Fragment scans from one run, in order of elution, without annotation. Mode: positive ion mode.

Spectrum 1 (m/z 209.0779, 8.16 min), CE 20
abundant (30-100%): 41.0257, 43.0178, 44.0495, 91.0542, 94.0462, 123.0521, 126.0477, 152.0594, 163.1234, 177.0527

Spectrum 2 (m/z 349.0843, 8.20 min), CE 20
abundant (30-100%): 61.0384 | less abundant (5-30%): 41.0378, 103.0500, 131.0464, 142.0168, 154.1310, 172.1036, 178.0832, 179.1161, 331.2055

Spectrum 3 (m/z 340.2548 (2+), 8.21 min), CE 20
abundant (30-100%): 55.0534, 210.1457 | less abundant (5-30%): 83.0842, 100.1124, 209.1602, 213.1753, 227.1720, 276.7261, 343.3041, 452.3531

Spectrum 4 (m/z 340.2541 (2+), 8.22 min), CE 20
abundant (30-100%): 55.0538, 182.1515, 210.1457, 227.1719, 343.3017 | less abundant (5-30%): 100.1113, 213.1765, 213.6768, 227.6727, 276.7254

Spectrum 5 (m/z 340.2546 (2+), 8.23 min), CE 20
abundant (30-100%): 55.0531, 100.1103, 182.1511, 210.1454, 213.1745, 227.1716, 326.2756, 343.3021, 452.3536 | less abundant (5-30%): 163.6413

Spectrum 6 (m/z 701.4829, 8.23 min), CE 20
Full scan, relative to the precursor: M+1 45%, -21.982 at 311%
abundant (30-100%): 701.4824 | low abundance (0-5%): 84.0432, 184.0716, 205.1758, 283.1192, 288.0863, 315.1180, 494.9084, 638.4647, 691.3400

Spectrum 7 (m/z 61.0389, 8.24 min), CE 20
abundant (30-100%): 52.0626

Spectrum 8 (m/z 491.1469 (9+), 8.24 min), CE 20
abundant (30-100%): 123.0423, 149.0575, 297.1092, 315.1190 | less abundant (5-30%): 107.0466, 121.0626, 124.0467, 279.0973, 298.1111, 316.1207

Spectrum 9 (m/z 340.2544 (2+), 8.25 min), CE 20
abundant (30-100%): 100.1106, 182.1513, 209.1611, 210.1454, 227.1725, 326.2754, 343.3021, 452.3528 | less abundant (5-30%): 55.0532, 213.1750

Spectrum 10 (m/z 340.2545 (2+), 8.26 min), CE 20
abundant (30-100%): 100.1105, 163.6419, 182.1513, 209.1627, 210.1455, 213.1752, 227.1724, 326.2756, 343.3014 | less abundant (5-30%): 344.3055

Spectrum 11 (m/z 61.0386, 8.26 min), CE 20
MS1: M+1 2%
abundant (30-100%): 44.0126, 51.9967 | less abundant (5-30%): 41.4204, 43.3853, 47.5558, 47.8076, 51.3191, 58.4844, 59.3506

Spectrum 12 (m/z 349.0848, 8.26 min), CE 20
abundant (30-100%): 43.0179, 61.0387, 199.0186, 229.0147, 288.2491 | less abundant (5-30%): 60.0430, 71.0476, 95.0486, 135.0623, 160.0743

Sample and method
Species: Homo sapiens
Acquired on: Bruker TIMS tof MS
Extract: FASP filtrate
Material: urine
Sample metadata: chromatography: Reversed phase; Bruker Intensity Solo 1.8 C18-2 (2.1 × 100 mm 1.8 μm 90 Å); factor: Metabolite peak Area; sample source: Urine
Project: Evaluation of FASP protocol for a mass spectrometry based multiomics analysis of urine sample
